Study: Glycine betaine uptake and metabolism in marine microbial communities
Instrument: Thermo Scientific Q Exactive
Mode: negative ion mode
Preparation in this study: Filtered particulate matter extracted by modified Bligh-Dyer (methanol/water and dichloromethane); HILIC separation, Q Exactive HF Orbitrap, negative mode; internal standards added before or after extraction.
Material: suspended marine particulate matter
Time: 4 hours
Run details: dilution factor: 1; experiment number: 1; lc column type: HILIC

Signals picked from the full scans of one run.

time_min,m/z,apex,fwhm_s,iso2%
11.51,74.0235,1.5e5,49,-
11.51,124.0505,1.4e5,7,-
11.51,161.0457,1.3e5,11,-
11.51,199.1698,9.1e4,4,-
11.53,60.8696,6.1e5,4,-
11.53,121.0509,4.0e5,11,-
11.53,108.0192,1.6e5,9,-
11.53,322.9189,1.3e5,10,-
11.53,171.1383,1.0e5,6,-
11.54,149.0459,1.7e5,10,-
11.54,189.0773,1.6e5,35,-
11.54,144.0558,1.4e5,6,-
11.54,95.9790,1.1e5,10,-
11.56,190.9743,3.3e5,55,-
11.56,198.9556,2.1e5,9,-
11.56,222.9297,1.2e5,26,-
11.56,146.0238,1.1e5,9,-
11.56,256.2364,1.1e5,6,-
11.59,60.9474,3.8e5,33,-
11.59,180.9574,2.9e5,50,-
11.59,134.9809,2.3e5,36,-
11.59,138.0662,1.6e5,14,-
11.59,63.9994,1.3e5,20,-
11.60,60.8696,6.8e5,6,-
11.60,61.0272,2.9e5,13,-
11.60,162.0665,1.7e5,21,-
11.60,174.9404,1.3e5,26,-
11.60,60.7633,1.3e5,8,-
11.62,118.0400,3.1e5,6,-
11.62,122.0349,2.9e5,24,-
11.62,107.0240,2.0e5,16,-
11.62,208.9494,1.0e5,6,-
11.64,125.8990,2.1e5,14,-
11.64,102.0548,1.3e5,9,-
11.64,117.9276,9.9e4,6,-
11.65,61.9982,1.8e5,16,-
11.65,192.9718,1.4e5,34,-
11.67,318.0961,3.9e5,12,-
11.67,222.9146,1.2e5,10,-
11.68,145.0610,1.8e5,15,-
11.68,256.0957,1.7e5,7,-
11.68,214.9334,1.6e5,120,-
11.68,253.9027,1.6e5,12,-
11.68,197.0217,1.4e5,8,-
11.70,171.0057,4.6e5,11,-
11.70,238.9485,2.5e5,8,-
11.70,78.9176,1.3e5,13,-
11.70,265.9104,1.2e5,4,-
11.71,339.9045,1.9e5,61,-
11.71,348.8699,1.4e5,12,-
11.71,116.9333,1.4e5,10,-
11.73,230.9673,9.9e4,10,-
11.74,89.0233,9.0e4,6,-
11.76,114.9351,2.9e5,35,-
11.77,246.9296,1.6e5,7,-
11.77,105.9348,1.4e5,18,-
11.82,280.9057,1.4e5,17,-
11.84,136.0504,4.7e5,7,-
11.84,110.0348,4.7e5,7,-
11.84,147.0667,3.5e5,4,-
11.84,61.0270,2.8e5,18,-
11.84,149.0459,1.7e5,7,-
11.84,137.0346,1.6e5,5,-
11.84,201.0777,1.2e5,7,-
11.85,331.1151,2.9e5,11,-
11.87,211.0373,2.6e5,9,-
11.87,72.0079,1.7e5,8,-
11.90,352.1462,3.3e5,16,-
11.91,375.1314,1.1e5,8,-
11.93,60.9672,1.8e5,7,-
11.93,87.0188,9.7e4,10,-
11.94,65.0133,6.5e5,7,-
11.94,82.0286,5.9e5,19,-
11.94,375.1186,1.9e5,16,-
11.94,96.0080,1.5e5,13,-
11.94,116.9333,1.1e5,11,-
11.94,146.0238,1.0e5,11,-
11.96,61.0032,4.0e5,14,-
11.96,60.9781,1.7e5,7,-
11.96,265.9106,1.4e5,6,-
11.96,105.9348,1.4e5,14,-
11.97,134.0350,4.6e5,12,-
11.97,95.0239,2.8e5,12,-
11.97,61.0068,1.4e5,13,-
11.97,222.9297,1.3e5,13,-
11.97,141.0004,1.3e5,14,-
11.97,191.0933,1.0e5,9,-
11.97,256.2363,1.0e5,10,-
11.99,96.0556,1.4e5,18,-
11.99,210.0782,1.3e5,6,-
11.99,237.1243,9.9e4,6,-
12.01,60.8696,6.9e5,6,-
12.01,121.0509,5.0e5,9,-
12.01,118.0400,4.5e5,9,-
12.01,159.0668,3.1e5,12,-
12.01,172.0622,2.0e5,8,-
12.01,173.0459,1.4e5,15,-
12.01,225.0891,1.2e5,10,-
12.01,201.0777,1.1e5,8,-
12.01,135.0554,9.6e4,6,-
12.02,61.0362,2.4e5,8,-
12.02,139.0314,1.4e5,10,-
12.02,152.0458,1.3e5,6,-
12.02,119.0603,1.1e5,6,-
12.04,92.0242,5.2e5,11,-
12.04,136.0506,4.7e5,11,-
12.04,186.0779,3.5e5,14,-
12.04,124.0506,3.2e5,18,-
12.04,111.0553,2.9e5,7,-
12.04,138.0663,2.5e5,15,-
12.04,125.0345,2.3e5,19,-
12.04,137.0347,1.8e5,20,-
12.04,216.0888,1.7e5,15,-
12.04,138.0187,1.5e5,38,-
12.04,134.0714,1.4e5,15,-
12.04,348.8699,1.3e5,9,-
12.04,78.9176,1.3e5,10,-
12.04,164.0823,9.1e4,6,-
12.05,68.0130,5.2e5,18,-
12.05,114.9352,2.5e5,15,-
12.05,114.0185,2.1e5,31,-
12.05,121.0397,2.1e5,20,-
12.05,119.0241,1.2e5,7,-
12.05,161.0825,1.1e5,6,-
12.07,81.0446,3.8e5,29,-
12.07,346.0561,1.4e5,7,-
12.10,61.0169,2.2e5,16,-
12.10,210.0591,2.0e5,25,-
12.11,76.9688,1.5e5,20,-
12.14,74.0235,1.8e5,29,-
12.14,137.9396,1.3e5,20,-
12.14,171.1383,1.2e5,40,-
12.14,72.0079,1.0e5,8,-
12.18,199.1699,9.8e4,8,-
12.18,208.9494,9.0e4,7,-
12.19,198.0781,2.0e5,9,-
12.19,152.0457,1.3e5,7,-
12.21,90.0086,6.9e5,7,-
12.21,120.0556,6.4e5,4,-
12.21,118.0400,5.9e5,7,-
12.21,134.0350,5.9e5,4,-
12.21,123.0553,4.0e5,13,-
12.21,175.0618,3.8e5,4,-
12.21,144.0558,3.7e5,12,-
12.21,116.0243,3.5e5,7,-
12.21,107.0433,3.3e5,11,-
12.21,147.0668,3.1e5,5,-
12.21,162.0665,3.0e5,17,-
12.21,172.0622,2.9e5,4,-
12.21,161.0453,2.7e5,14,-
12.21,202.0730,2.5e5,6,-
12.21,149.0459,2.4e5,16,-
12.21,133.0398,2.3e5,18,-
12.21,173.0461,2.3e5,7,-
12.21,187.0620,2.3e5,7,-
12.21,190.0731,1.8e5,6,-
12.21,168.0271,1.6e5,12,-
12.21,226.0183,1.3e5,10,-
12.22,60.8696,6.1e5,8,-
12.22,128.0343,4.1e5,8,-
12.22,61.0274,3.0e5,7,-
12.22,102.0549,2.9e5,12,-
12.24,173.0825,1.7e5,37,-
12.24,112.9981,1.4e5,46,-
12.25,186.0252,3.0e5,12,-
12.25,215.0739,1.9e5,42,-
12.27,131.0352,6.5e5,4,-
12.27,105.0447,6.2e5,4,-
12.27,133.0510,4.3e5,7,-
12.27,150.0664,4.3e5,13,-
12.27,146.0715,3.5e5,15,-
12.27,164.0821,1.1e5,11,-
12.28,75.9934,3.8e5,220,-
12.35,131.0354,6.0e5,9,-
12.35,86.0236,3.4e5,19,-
12.35,175.0619,3.0e5,8,-
12.35,192.9718,1.6e5,34,-
12.35,249.9703,1.4e5,19,-
12.35,160.0508,1.3e5,10,-
12.35,96.0556,1.2e5,9,-
12.35,129.0911,1.2e5,32,-
12.36,214.0482,2.4e5,13,-
12.38,61.0270,3.3e5,40,-
12.38,138.0663,1.6e5,7,-
12.38,114.0185,8.7e4,10,-
12.39,135.9441,3.2e5,124,-
12.42,121.0509,5.0e5,10,-
12.42,189.0776,3.0e5,32,-
12.42,228.0080,1.9e5,16,-
12.44,61.0042,3.9e5,13,-
12.44,132.0292,2.5e5,11,-
12.44,146.0239,1.2e5,20,-
12.44,85.0283,1.2e5,23,-
12.46,63.9995,1.4e5,29,-
12.46,174.9736,9.7e4,7,-
12.49,265.9103,1.4e5,5,-
12.49,80.0105,1.2e5,28,-
12.49,246.9129,1.0e5,8,-
12.52,198.9556,1.4e5,62,-
12.52,248.9224,1.2e5,8,-
